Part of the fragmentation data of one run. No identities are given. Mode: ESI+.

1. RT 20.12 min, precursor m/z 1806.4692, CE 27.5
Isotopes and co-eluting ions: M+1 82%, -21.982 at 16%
595.4683|0.074;
597.4881|0.123;
599.5081|0.076;
619.4750|0.118;
621.4917|0.242;
625.5197|0.117;
647.5023|0.372;
648.5073|0.162;
654.0341|0.091;
669.4911|0.129;
875.7108|0.355;
876.7219|0.234;
877.7272|0.108;
901.7276|0.833;
902.7338|0.096;
925.7277|0.180;
926.7360|0.234;
927.7432|1.000;
951.7480|0.510;
952.7471|0.686;
953.7504|0.409;
978.7609|0.074

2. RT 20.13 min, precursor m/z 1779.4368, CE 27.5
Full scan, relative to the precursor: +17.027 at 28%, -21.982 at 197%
135.1170|0.152;
139.3603|0.139;
140.3930|0.138;
178.8085|0.216;
260.0771|0.190;
301.7180|0.189;
462.8863|0.248;
485.4302|0.234;
543.1810|0.245;
576.5127|0.235;
647.5097|0.375;
832.7924|0.303;
875.7164|0.595;
901.7324|0.351;
925.7380|1.000;
926.7325|0.527;
951.7445|0.852;
952.7483|0.514;
1548.6180|0.305

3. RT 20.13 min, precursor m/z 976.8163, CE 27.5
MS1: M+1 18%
68.9934|0.264;
81.0701|0.351;
91.9506|1.000;
290.0200|0.321;
379.2153|0.354;
646.3758|0.399;
785.5892|0.363

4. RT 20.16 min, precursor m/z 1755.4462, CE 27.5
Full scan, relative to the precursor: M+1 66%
190.7252|0.062;
355.6345|0.060;
549.4924|0.086;
571.4699|0.065;
575.5059|0.145;
597.4894|0.152;
619.4694|0.082;
621.4813|0.081;
623.5015|0.103;
645.4902|0.112;
647.5057|0.132;
648.5027|0.097;
849.6940|0.109;
850.6943|0.069;
853.4285|0.065;
875.7122|0.800;
876.7115|0.421;
901.7300|1.000;
902.7310|0.649;
927.7416|0.353;
928.7444|0.078;
951.7469|0.155

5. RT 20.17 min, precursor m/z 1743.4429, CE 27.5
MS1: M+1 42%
127.1245|0.134;
131.8103|0.142;
132.6468|0.169;
132.6561|0.223;
134.4206|0.173;
155.5059|0.192;
163.0069|0.173;
176.8440|0.196;
582.6249|0.287;
720.4620|0.309;
736.9155|0.301;
863.7062|0.708;
901.7328|1.000;
902.7385|0.684;
1238.9631|0.292;
1396.4115|0.391;
1516.5178|0.308

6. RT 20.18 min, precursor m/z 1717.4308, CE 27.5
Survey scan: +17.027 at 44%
120.8601|0.380;
132.9259|0.492;
154.4845|0.709;
274.0582|0.697;
404.3586|0.853;
459.2302|0.842;
714.5165|1.000

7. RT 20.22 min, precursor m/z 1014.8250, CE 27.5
91.9520|1.000;
135.0033|0.387;
249.7783|0.187;
686.7068|0.244;
929.7395|0.400

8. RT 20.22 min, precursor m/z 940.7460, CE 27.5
91.9516|1.000;
124.9202|0.206;
264.2691|0.950;
267.2559|0.195;
814.5528|0.232;
881.8090|0.208;
940.7368|0.385

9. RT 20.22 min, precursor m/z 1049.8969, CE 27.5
86.0967|0.063;
91.9532|0.075;
184.0739|1.000

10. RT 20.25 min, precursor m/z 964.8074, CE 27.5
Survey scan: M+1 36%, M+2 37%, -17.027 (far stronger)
91.9530|1.000;
107.0506|0.256;
135.1804|0.286;
515.7611|0.286;
570.8281|0.287;
858.8752|0.323

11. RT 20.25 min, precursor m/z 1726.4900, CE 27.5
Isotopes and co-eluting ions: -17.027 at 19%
119.0854|0.099;
121.1016|0.134;
123.1171|0.125;
203.1802|0.208;
263.2381|0.110;
265.2534|0.102;
269.2272|0.164;
287.2372|0.172;
313.2755|0.178;
337.2744|0.198;
339.2904|0.144;
547.4731|0.313;
548.4750|0.123;
549.4902|0.359;
550.4929|0.129;
573.4849|0.109;
575.5052|1.000;
576.5089|0.379;
599.5086|0.135;
601.5205|0.549;
602.5266|0.182;
623.5110|0.154

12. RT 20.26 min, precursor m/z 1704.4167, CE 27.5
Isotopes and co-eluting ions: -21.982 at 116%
135.1164|0.087;
263.2379|0.082;
547.4740|0.140;
548.4796|0.120;
549.4865|0.228;
550.4951|0.158;
573.4878|0.242;
574.4949|0.293;
575.5047|0.474;
576.5101|0.352;
577.5152|0.144;
597.4896|0.085;
601.5208|0.326;
602.5247|0.298;
603.5261|0.158;
621.4891|0.079;
623.5099|0.097;
645.4866|0.157;
825.6972|0.226;
875.7144|0.103;
901.7276|1.000;
927.7479|0.367

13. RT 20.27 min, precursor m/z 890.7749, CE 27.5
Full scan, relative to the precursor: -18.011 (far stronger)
64.9544|0.252;
68.0212|0.273;
81.0702|0.322;
89.9892|0.274;
91.9532|1.000;
264.2690|0.730;
575.5024|0.484

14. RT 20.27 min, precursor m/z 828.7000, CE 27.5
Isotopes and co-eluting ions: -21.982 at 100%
66.9363|0.138;
91.9494|0.519;
92.0554|0.183;
523.3203|0.254;
714.4344|0.204;
828.7045|1.000

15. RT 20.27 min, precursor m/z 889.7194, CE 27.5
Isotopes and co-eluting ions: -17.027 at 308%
81.0701|0.235;
91.9513|1.000;
109.1432|0.169;
392.1425|0.188;
728.4515|0.269;
889.7198|0.925

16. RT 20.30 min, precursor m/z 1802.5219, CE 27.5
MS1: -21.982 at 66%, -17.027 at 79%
133.1013|0.265;
135.1172|0.201;
147.1171|0.167;
189.1650|0.166;
203.1800|0.487;
237.2236|0.160;
264.8249|0.222;
265.2538|0.155;
269.2266|0.378;
287.2372|0.348;
337.2762|0.375;
339.2914|0.501;
575.5050|0.917;
576.5112|0.328;
601.5233|1.000;
602.5286|0.275;
623.5096|0.263;
624.5040|0.240;
625.5193|0.352;
877.7269|0.329;
878.7361|0.499;
898.6845|0.213

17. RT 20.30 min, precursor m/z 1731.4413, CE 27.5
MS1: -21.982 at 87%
549.4936|0.051;
573.4885|0.115;
574.4957|0.154;
575.5035|0.278;
576.5069|0.189;
577.5151|0.091;
597.4893|0.173;
601.5198|0.163;
602.5261|0.193;
603.5285|0.132;
621.4821|0.081;
623.5049|0.117;
645.4877|0.154;
646.4966|0.058;
825.7012|0.060;
851.7125|0.391;
852.7156|0.225;
877.7345|0.083;
901.7289|1.000;
902.7321|0.700;
927.7460|0.275;
928.7456|0.205

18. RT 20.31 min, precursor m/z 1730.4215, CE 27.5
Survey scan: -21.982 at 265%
121.1017|0.130;
123.1174|0.096;
135.1171|0.103;
263.2385|0.104;
265.2532|0.096;
549.4915|0.107;
550.4942|0.085;
573.4889|0.397;
574.4929|0.415;
575.5035|0.589;
576.5084|0.460;
577.5119|0.138;
597.4868|0.134;
599.5048|0.122;
600.5093|0.144;
601.5197|0.564;
602.5241|0.728;
603.5284|0.317;
645.4882|0.131;
851.7131|0.361;
901.7281|1.000;
927.7433|0.296

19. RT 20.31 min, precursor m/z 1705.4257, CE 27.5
135.1171|0.176;
547.4762|0.190;
548.4791|0.261;
549.4888|0.453;
550.4944|0.490;
551.4958|0.189;
573.4903|0.503;
574.4938|0.743;
575.5018|1.000;
576.5074|0.791;
577.5125|0.501;
597.4882|0.203;
601.5171|0.544;
602.5238|0.789;
603.5288|0.557;
604.5312|0.219;
825.7004|0.224;
851.7087|0.356;
875.7122|0.206;
877.7260|0.243;
901.7276|0.705;
902.7352|0.522

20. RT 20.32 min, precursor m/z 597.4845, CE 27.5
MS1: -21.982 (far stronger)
57.0703|0.426;
67.0546|0.595;
67.8944|0.322;
69.0702|0.290;
76.0835|0.274;
79.0543|0.452;
81.0701|1.000;
83.0859|0.467;
91.0544|0.331;
91.9485|0.495;
91.9537|0.696;
93.0704|0.618;
95.0858|0.523;
97.1019|0.305;
105.0704|0.493;
119.1074|0.283;
168.9748|0.331;
179.9795|0.291;
405.8861|0.311;
445.7957|0.345;
450.7573|0.386;
597.4845|0.574

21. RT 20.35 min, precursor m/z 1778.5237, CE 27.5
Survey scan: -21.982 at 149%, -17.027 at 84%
123.1167|0.093;
133.1012|0.082;
135.1173|0.104;
137.1325|0.077;
149.1325|0.078;
203.1799|0.095;
245.2272|0.069;
263.2367|0.169;
265.2533|0.082;
337.2755|0.159;
339.2917|0.109;
549.4911|0.074;
573.4935|0.084;
575.5050|0.807;
576.5079|0.230;
599.5051|0.462;
600.5123|0.099;
601.5206|1.000;
602.5241|0.185;
623.5052|0.071;
625.5222|0.084;
649.5237|0.071

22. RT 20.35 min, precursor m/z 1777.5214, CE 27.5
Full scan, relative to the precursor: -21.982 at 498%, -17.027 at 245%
123.1171|0.101;
131.0858|0.057;
133.1014|0.088;
135.1172|0.071;
137.1329|0.053;
161.1328|0.053;
175.1485|0.056;
203.1804|0.117;
239.2376|0.078;
245.2275|0.065;
263.2386|0.123;
313.2776|0.057;
337.2732|0.145;
339.2919|0.094;
549.4902|0.081;
573.4892|0.096;
575.5056|1.000;
599.5042|0.436;
601.5209|0.604;
623.5059|0.068;
625.5246|0.121;
649.5257|0.117

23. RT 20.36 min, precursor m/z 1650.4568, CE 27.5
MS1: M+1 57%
121.1013|0.157;
123.1160|0.190;
130.6749|0.111;
146.7313|0.143;
167.6697|0.159;
173.1418|0.129;
179.3816|0.151;
291.0338|0.161;
300.5691|0.156;
311.4945|0.168;
521.4620|0.197;
523.4752|0.343;
524.4886|0.212;
547.4761|0.466;
549.4924|0.336;
574.4932|0.243;
575.5055|1.000;
576.5024|0.383;
601.5243|0.500;
1100.3574|0.211;
1242.6312|0.258;
1409.7169|0.285

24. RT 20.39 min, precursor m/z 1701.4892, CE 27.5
121.1015|0.065;
123.1171|0.087;
135.1171|0.070;
149.1325|0.051;
239.2375|0.053;
245.2266|0.066;
263.2380|0.144;
265.2532|0.046;
337.2758|0.053;
523.4720|0.055;
547.4732|0.195;
548.4774|0.050;
549.4894|0.277;
550.4918|0.116;
573.4891|0.296;
574.4934|0.102;
575.5051|1.000;
576.5082|0.380;
599.5049|0.472;
600.5092|0.189;
601.5204|0.435;
602.5259|0.146

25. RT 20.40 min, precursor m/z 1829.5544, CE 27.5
131.0854|0.083;
133.1010|0.091;
135.1167|0.108;
147.1164|0.065;
163.1486|0.065;
203.1799|0.111;
263.2374|0.115;
265.2534|0.098;
269.2272|0.063;
271.2420|0.063;
337.2760|0.103;
339.2899|0.300;
575.5060|0.089;
599.5051|0.347;
600.5123|0.089;
601.5207|1.000;
602.5247|0.300;
625.5217|0.107;
627.5406|0.132;
649.5237|0.105;
651.5358|0.097;
653.5536|0.064

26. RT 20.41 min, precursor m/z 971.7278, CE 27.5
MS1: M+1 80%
91.9531|0.056;
599.5073|0.051;
601.5224|0.113;
621.4909|0.116;
623.5015|0.208;
903.5767|0.048;
903.7443|1.000

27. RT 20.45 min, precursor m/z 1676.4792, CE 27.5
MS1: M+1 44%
117.3138|0.153;
121.1003|0.174;
130.1232|0.141;
139.8935|0.177;
175.2311|0.193;
217.9290|0.193;
218.3116|0.198;
233.8723|0.243;
328.9362|0.260;
454.6469|0.266;
575.5045|1.000;
576.5101|0.748;
599.5052|0.787;
600.5161|0.452;
1066.3276|0.374;
1091.1643|0.317;
1414.0540|0.379

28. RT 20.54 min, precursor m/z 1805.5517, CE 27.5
133.1007|0.097;
135.1174|0.143;
147.1171|0.075;
149.1325|0.088;
163.1481|0.113;
175.1489|0.077;
263.2379|0.155;
265.2534|0.124;
337.2734|0.176;
339.2909|0.167;
575.5057|0.430;
576.5110|0.157;
599.5057|0.403;
600.5108|0.161;
601.5209|1.000;
602.5246|0.296;
603.5401|0.089;
625.5209|0.268;
627.5360|0.280;
628.5398|0.077;
651.5349|0.213;
653.5527|0.131

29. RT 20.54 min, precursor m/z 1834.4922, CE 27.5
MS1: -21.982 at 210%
315.2690|0.132;
339.2888|0.195;
575.5099|0.216;
576.5095|0.118;
577.5128|0.149;
601.5229|0.475;
602.5250|0.402;
603.5341|0.215;
623.5116|0.148;
625.5248|0.152;
627.5396|0.279;
628.5402|0.190;
649.5238|0.165;
651.5434|0.131;
653.5589|0.120;
654.5602|0.151;
903.7519|0.433;
927.7473|0.341;
929.7664|0.172;
953.7591|1.000;
979.7773|0.321;
1409.1754|0.118

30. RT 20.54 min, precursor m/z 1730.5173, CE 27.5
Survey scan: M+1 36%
120.1474|0.127;
121.1015|0.141;
133.1019|0.173;
136.3358|0.141;
136.6631|0.159;
139.7122|0.142;
182.8622|0.155;
207.0650|0.152;
263.2372|0.238;
292.7097|0.204;
400.9672|0.208;
575.5065|1.000;
576.5139|0.803;
577.5154|0.714;
589.5153|0.247;
599.5046|0.502;
600.5140|0.358;
601.5163|0.512;
602.5206|0.342;
1410.0016|0.268

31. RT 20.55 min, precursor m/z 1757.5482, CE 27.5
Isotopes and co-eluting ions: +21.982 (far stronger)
121.1007|0.245;
168.3419|0.257;
263.2366|0.267;
263.5933|0.333;
275.9025|0.302;
282.2433|0.273;
319.8609|0.348;
337.5136|0.265;
354.6514|0.290;
491.7098|0.334;
575.5062|0.824;
576.5086|0.634;
577.5153|0.446;
599.5039|0.568;
600.5101|0.562;
601.5187|0.982;
602.5269|0.868;
689.8497|0.354;
728.1050|0.374;
877.7324|0.608;
903.7487|1.000;
1135.8047|0.388

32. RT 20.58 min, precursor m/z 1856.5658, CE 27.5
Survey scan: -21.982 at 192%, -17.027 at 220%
131.0854|0.424;
133.1014|0.406;
135.1161|0.293;
160.9012|0.280;
202.3819|0.393;
203.1792|0.586;
269.2266|0.487;
331.0656|0.365;
339.2912|1.000;
339.5170|0.354;
404.2782|0.349;
409.5170|0.365;
465.4312|0.409;
548.1426|0.383;
558.5627|0.378;
575.5059|0.415;
601.5223|0.496;
603.5386|0.807;
625.5181|0.640;
627.5372|0.938;
651.5443|0.546;
1649.0762|0.493

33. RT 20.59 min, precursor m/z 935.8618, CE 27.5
67.0547|0.543;
69.0702|0.563;
80.0874|0.269;
81.0701|0.862;
83.0856|0.418;
91.9500|0.622;
95.0859|0.966;
107.0861|0.284;
109.1017|0.372;
121.1015|0.498;
135.1167|0.338;
212.8971|0.286;
262.2534|0.966;
264.2693|1.000;
265.2743|0.430;
315.2662|0.369;
316.2699|0.474;
515.5829|0.295;
672.3227|0.335

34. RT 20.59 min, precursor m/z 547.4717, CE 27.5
57.0703|0.437;
67.0546|0.547;
81.0702|0.664;
83.0859|0.332;
91.9497|1.000;
95.0860|0.628;
108.8915|0.264;
121.1018|0.420;
140.9773|0.290;
269.2271|0.277;
285.1603|0.355

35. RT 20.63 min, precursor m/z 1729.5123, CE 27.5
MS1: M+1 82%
119.0858|0.087;
121.1018|0.131;
133.1017|0.088;
135.1169|0.112;
203.1793|0.153;
239.2388|0.091;
248.4306|0.085;
265.2545|0.181;
269.2283|0.208;
280.5094|0.083;
313.2741|0.191;
339.2907|0.189;
378.9763|0.088;
549.4853|0.561;
575.5075|0.461;
577.5195|1.000;
599.5102|0.336;
601.5244|0.147;
603.5340|0.394;
625.5228|0.228;
784.0200|0.094;
1240.8871|0.115

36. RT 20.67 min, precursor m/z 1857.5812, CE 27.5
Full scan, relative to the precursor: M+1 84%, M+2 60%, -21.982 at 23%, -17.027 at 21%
135.1166|0.221;
137.0956|0.270;
155.3946|0.247;
161.1331|0.271;
192.0674|0.259;
212.0616|0.295;
219.8703|0.308;
308.4867|0.408;
339.2901|0.359;
350.4938|0.321;
601.5209|0.481;
603.5390|1.000;
625.5191|0.542;
931.7733|0.479

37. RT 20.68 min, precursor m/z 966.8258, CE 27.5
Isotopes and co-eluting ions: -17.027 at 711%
91.9521|1.000;
115.1557|0.099;
192.7716|0.099;
217.9420|0.112;
848.0068|0.131

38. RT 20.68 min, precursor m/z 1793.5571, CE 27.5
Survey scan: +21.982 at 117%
123.3471|0.096;
143.8185|0.091;
174.1339|0.107;
198.5768|0.127;
200.1778|0.120;
207.9638|0.115;
579.8105|0.162;
603.5339|0.243;
980.7773|0.235;
981.7894|1.000;
982.7962|0.398;
997.8821|0.216;
1478.5304|0.192;
1534.4253|0.197

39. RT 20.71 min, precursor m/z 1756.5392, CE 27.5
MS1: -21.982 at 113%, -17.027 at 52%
121.1016|0.137;
123.1171|0.112;
133.1011|0.083;
135.1172|0.128;
149.1323|0.075;
203.1803|0.177;
265.2530|0.196;
269.2269|0.122;
287.2379|0.097;
313.2754|0.154;
339.2893|0.218;
549.4913|0.095;
575.5049|0.695;
576.5089|0.188;
577.5201|1.000;
578.5243|0.245;
599.5045|0.128;
601.5203|0.603;
602.5226|0.120;
603.5359|0.456;
604.5391|0.139;
625.5200|0.167

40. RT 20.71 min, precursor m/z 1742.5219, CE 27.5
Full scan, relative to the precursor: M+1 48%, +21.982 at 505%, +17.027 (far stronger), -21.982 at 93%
124.2186|0.049;
127.4744|0.040;
131.8321|0.044;
154.0594|0.060;
172.2747|0.047;
192.1812|0.056;
327.2304|0.081;
625.5191|0.123;
647.5049|0.126;
769.5240|0.091;
834.7603|0.150;
881.7799|0.097;
882.7563|0.110;
929.7607|1.000;
930.7648|0.642

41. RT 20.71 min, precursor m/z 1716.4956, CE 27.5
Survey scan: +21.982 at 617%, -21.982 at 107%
123.1166|0.070;
135.1167|0.132;
225.2218|0.068;
265.2530|0.144;
339.2915|0.083;
523.4709|0.076;
524.4800|0.178;
525.4813|0.161;
570.5476|0.276;
571.5514|0.376;
572.5511|0.242;
573.5585|0.077;
601.5208|0.645;
602.5241|1.000;
603.5313|0.881;
604.5373|0.632;
605.5426|0.373;
623.5052|0.131;
833.7524|0.097;
903.7405|0.350;
904.7479|0.170;
905.7622|0.532

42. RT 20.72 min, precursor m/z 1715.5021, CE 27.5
121.1015|0.103;
123.1164|0.066;
135.1172|0.101;
149.1325|0.054;
225.2215|0.048;
247.2423|0.070;
263.2382|0.075;
265.2535|0.145;
266.2563|0.066;
523.4733|0.122;
524.4769|0.153;
525.4803|0.060;
570.5485|0.355;
571.5521|0.343;
572.5551|0.139;
601.5204|0.814;
602.5237|1.000;
603.5325|0.802;
604.5381|0.499;
605.5422|0.205;
855.7406|0.048;
903.7507|0.107

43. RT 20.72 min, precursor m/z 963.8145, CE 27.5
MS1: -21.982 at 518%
80.9481|1.000;
81.0703|0.287;
91.9509|0.833;
104.9406|0.256;
109.1011|0.310;
120.8902|0.224;
157.8841|0.245;
309.1039|0.240;
313.7065|0.257;
567.8802|0.250;
623.4897|0.247;
905.7493|0.917

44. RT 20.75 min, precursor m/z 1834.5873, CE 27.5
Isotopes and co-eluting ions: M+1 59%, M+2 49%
131.0856|0.113;
133.1008|0.100;
135.1168|0.150;
145.1015|0.097;
149.1325|0.109;
203.1804|0.127;
265.2529|0.218;
295.2430|0.090;
339.2891|0.330;
575.5095|0.107;
577.5206|0.157;
578.5244|0.097;
601.5205|1.000;
602.5309|0.323;
603.5375|0.854;
604.5405|0.232;
627.5355|0.104;
629.5544|0.195;
651.5347|0.409;
652.5380|0.137;
653.5499|0.126;
677.5580|0.123

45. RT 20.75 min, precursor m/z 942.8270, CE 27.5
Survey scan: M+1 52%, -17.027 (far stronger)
91.9479|0.401;
91.9544|0.597;
259.0735|0.114;
264.2694|1.000;
392.3904|0.144;
530.2322|0.113;
576.0232|0.120;
897.2003|0.145

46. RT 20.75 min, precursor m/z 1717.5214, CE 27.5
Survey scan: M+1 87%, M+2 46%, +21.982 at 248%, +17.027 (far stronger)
570.5514|0.041;
592.5317|0.050;
601.5157|0.125;
602.5252|0.051;
603.5327|0.098;
623.5044|0.166;
625.5161|0.082;
834.7563|0.245;
905.7593|1.000;
906.7656|0.065

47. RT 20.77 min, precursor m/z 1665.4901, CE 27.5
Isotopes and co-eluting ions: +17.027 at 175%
134.0901|0.047;
190.7110|0.051;
242.4428|0.057;
326.4550|0.077;
327.2917|0.066;
344.5069|0.091;
372.1689|0.066;
570.5490|0.101;
592.5365|0.107;
597.4872|0.101;
834.7635|0.456;
853.7304|1.000;
995.0107|0.084;
1572.7623|0.102

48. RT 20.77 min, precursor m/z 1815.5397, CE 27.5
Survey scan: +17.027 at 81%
176.7609|0.050;
381.8401|0.072;
410.5906|0.070;
538.5675|0.083;
601.5246|0.192;
603.5414|0.084;
623.5059|0.163;
625.5162|0.144;
651.5384|0.137;
880.7507|0.131;
905.7567|0.538;
906.7562|0.446;
907.7735|0.157;
929.7587|0.123;
930.7601|0.408;
931.7714|1.000;
932.7739|0.363;
955.7773|0.183;
956.7752|0.328;
957.7902|0.232;
1067.4658|0.091

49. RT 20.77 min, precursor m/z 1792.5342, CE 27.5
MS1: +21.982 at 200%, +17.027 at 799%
197.4173|0.058;
435.7884|0.062;
524.1252|0.058;
602.5280|0.179;
603.5367|0.087;
623.5035|0.128;
624.5062|0.240;
625.5159|0.181;
626.5208|0.118;
682.5879|0.079;
880.7289|0.115;
905.7548|0.326;
906.7648|1.000;
907.7655|0.878;
908.7694|0.466;
909.7730|0.117;
932.7841|0.115;
933.7930|0.108;
934.7786|0.083;
1561.5350|0.087;
1567.4915|0.089;
1782.0463|0.098

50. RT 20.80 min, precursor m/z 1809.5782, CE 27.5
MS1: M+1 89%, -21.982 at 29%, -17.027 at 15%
135.1170|0.141;
137.1326|0.062;
149.1322|0.085;
161.1323|0.055;
163.1485|0.057;
247.2431|0.083;
263.2380|0.081;
265.2534|0.227;
339.2890|0.164;
575.5045|0.134;
576.5112|0.072;
577.5212|0.335;
578.5239|0.198;
599.5009|0.146;
601.5206|1.000;
602.5223|0.221;
603.5353|0.843;
604.5401|0.234;
627.5360|0.359;
629.5513|0.333;
651.5393|0.103;
652.5419|0.083

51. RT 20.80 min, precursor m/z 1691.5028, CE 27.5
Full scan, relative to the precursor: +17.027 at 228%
577.5226|0.091;
592.5337|0.072;
597.4879|0.082;
599.5048|0.058;
601.5172|0.045;
623.5073|0.100;
834.7578|0.317;
879.7433|1.000;
880.7337|0.051

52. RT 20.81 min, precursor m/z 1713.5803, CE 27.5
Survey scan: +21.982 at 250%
265.2534|0.142;
523.4719|0.223;
570.5483|0.578;
571.5528|0.210;
575.5069|0.117;
576.5123|0.096;
597.4885|0.127;
598.4918|0.131;
599.5000|0.187;
600.5062|0.107;
601.5203|1.000;
602.5231|0.440;
603.5354|0.692;
604.5405|0.265;
853.7258|0.214;
854.7340|0.403;
855.7344|0.334;
856.7413|0.113;
879.7490|0.214;
880.7475|0.559;
881.7512|0.572;
882.7477|0.210

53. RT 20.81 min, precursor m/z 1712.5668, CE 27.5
265.2538|0.062;
523.4699|0.089;
570.5489|0.217;
575.5015|0.128;
576.5099|0.064;
577.5155|0.098;
597.4860|0.164;
598.4910|0.177;
599.4999|0.143;
600.5028|0.083;
601.5202|0.499;
602.5269|0.062;
603.5358|0.329;
623.5000|0.085;
624.5063|0.094;
853.7280|0.464;
854.7319|0.677;
855.7343|0.275;
879.7433|0.558;
880.7478|1.000;
881.7482|0.440;
906.7752|0.088

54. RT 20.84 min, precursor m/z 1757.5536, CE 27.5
121.1015|0.076;
123.1172|0.063;
135.1172|0.062;
137.1329|0.043;
149.1329|0.050;
247.2429|0.046;
263.2377|0.107;
265.2531|0.132;
339.2906|0.055;
575.5051|0.400;
576.5081|0.161;
577.5204|0.396;
578.5235|0.143;
599.5048|0.103;
601.5205|1.000;
602.5237|0.370;
603.5361|0.541;
604.5395|0.206;
627.5356|0.049

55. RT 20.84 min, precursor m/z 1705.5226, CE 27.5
121.1016|0.064;
123.1172|0.074;
135.1174|0.054;
137.1331|0.041;
239.2373|0.093;
263.2379|0.084;
265.2528|0.062;
313.2749|0.053;
549.4889|0.100;
550.4886|0.042;
551.5047|0.271;
552.5071|0.084;
575.5052|1.000;
576.5082|0.428;
577.5203|0.522;
578.5240|0.199;
601.5203|0.440;
602.5238|0.206;
603.5360|0.091

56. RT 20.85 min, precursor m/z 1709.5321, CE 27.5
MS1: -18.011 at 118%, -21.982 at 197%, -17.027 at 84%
123.1169|0.089;
135.1171|0.088;
199.7709|0.065;
215.6695|0.078;
263.2360|0.091;
551.5055|0.134;
552.5110|0.323;
553.5125|0.167;
575.5082|0.583;
576.5092|1.000;
577.5136|0.746;
578.5216|0.640;
579.5294|0.298;
580.5317|0.180;
601.5281|0.266;
602.5233|0.380;
603.5316|0.325;
604.5374|0.125;
605.5457|0.100;
617.9434|0.104;
853.7335|0.201;
879.7414|0.278

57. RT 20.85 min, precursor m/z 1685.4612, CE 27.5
181.5170|0.064;
201.1356|0.070;
213.5827|0.063;
239.5652|0.072;
295.8575|0.097;
327.9910|0.075;
374.3242|0.076;
400.1258|0.081;
569.5460|0.122;
571.4727|0.110;
575.5096|0.327;
577.5262|0.180;
597.4894|0.250;
827.7141|0.203;
828.7103|0.120;
853.7251|1.000;
854.7304|0.892;
879.7504|0.750;
880.7463|0.595;
1258.1847|0.102

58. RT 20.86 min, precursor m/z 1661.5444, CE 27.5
137.1317|0.331;
139.1238|0.315;
238.0240|0.500;
337.5793|0.445;
341.3373|0.550;
358.8538|0.518;
423.7873|0.448;
487.0167|0.517;
487.1576|0.667;
526.8542|0.579;
570.5511|1.000;
575.5046|0.934;
712.8182|0.588;
1021.2744|0.612

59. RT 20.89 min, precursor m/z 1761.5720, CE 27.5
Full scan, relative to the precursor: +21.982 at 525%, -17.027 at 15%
121.1009|0.135;
123.1170|0.141;
263.2377|0.136;
265.2521|0.122;
266.2567|0.102;
575.5040|0.337;
576.5084|0.479;
577.5177|0.644;
578.5223|0.552;
579.5272|0.320;
599.5079|0.157;
600.5126|0.171;
601.5201|0.598;
602.5251|0.915;
603.5308|1.000;
604.5385|0.776;
605.5433|0.244;
628.5436|0.137;
879.7482|0.400;
903.7484|0.096;
904.7476|0.123;
905.7611|0.473

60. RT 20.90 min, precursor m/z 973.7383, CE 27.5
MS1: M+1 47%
91.9510|0.311;
601.5261|0.049;
603.5358|0.058;
623.5021|0.086;
625.5187|0.093;
905.7603|1.000

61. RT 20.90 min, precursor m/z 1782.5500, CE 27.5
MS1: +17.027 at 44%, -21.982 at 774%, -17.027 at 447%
123.1170|0.138;
135.1168|0.231;
149.8184|0.187;
191.3024|0.181;
194.0961|0.164;
197.4978|0.178;
308.8608|0.257;
362.9846|0.227;
374.2079|0.202;
440.1609|0.207;
473.1538|0.249;
485.4250|0.236;
498.6750|0.238;
575.5054|0.514;
577.5231|1.000;
578.5255|0.443;
601.5226|0.711;
603.5398|0.979;
625.5206|0.318;
1204.2921|0.310;
1509.2435|0.310;
1587.8438|0.316

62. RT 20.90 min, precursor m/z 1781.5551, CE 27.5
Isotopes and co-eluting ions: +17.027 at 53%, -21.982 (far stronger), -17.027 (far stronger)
123.1157|0.150;
135.1172|0.197;
161.1309|0.199;
194.4525|0.215;
377.9077|0.280;
452.5026|0.282;
452.5614|0.350;
577.5228|1.000;
603.5294|0.421;
1119.8500|0.492;
1128.3053|0.360

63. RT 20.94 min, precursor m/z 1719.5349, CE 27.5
135.1166|0.139;
180.1924|0.115;
218.0220|0.151;
265.2532|0.142;
313.2708|0.185;
319.6149|0.160;
365.3984|0.159;
466.3619|0.184;
563.5095|0.601;
575.5029|1.000;
577.5215|0.816;
578.5287|0.224;
589.5231|0.381;
601.5219|0.734;
602.5233|0.265;
603.5454|0.303;
779.2233|0.207;
836.7654|0.179;
1009.7380|0.201;
1027.3706|0.190;
1100.0812|0.197;
1112.4950|0.209

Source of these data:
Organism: Mus musculus
MS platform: Thermo Q Exactive Orbitrap
Medium: high-fat diet
Material: blood plasma
Treatment: vehicle
Sample: sample source: Plasma
Dataset: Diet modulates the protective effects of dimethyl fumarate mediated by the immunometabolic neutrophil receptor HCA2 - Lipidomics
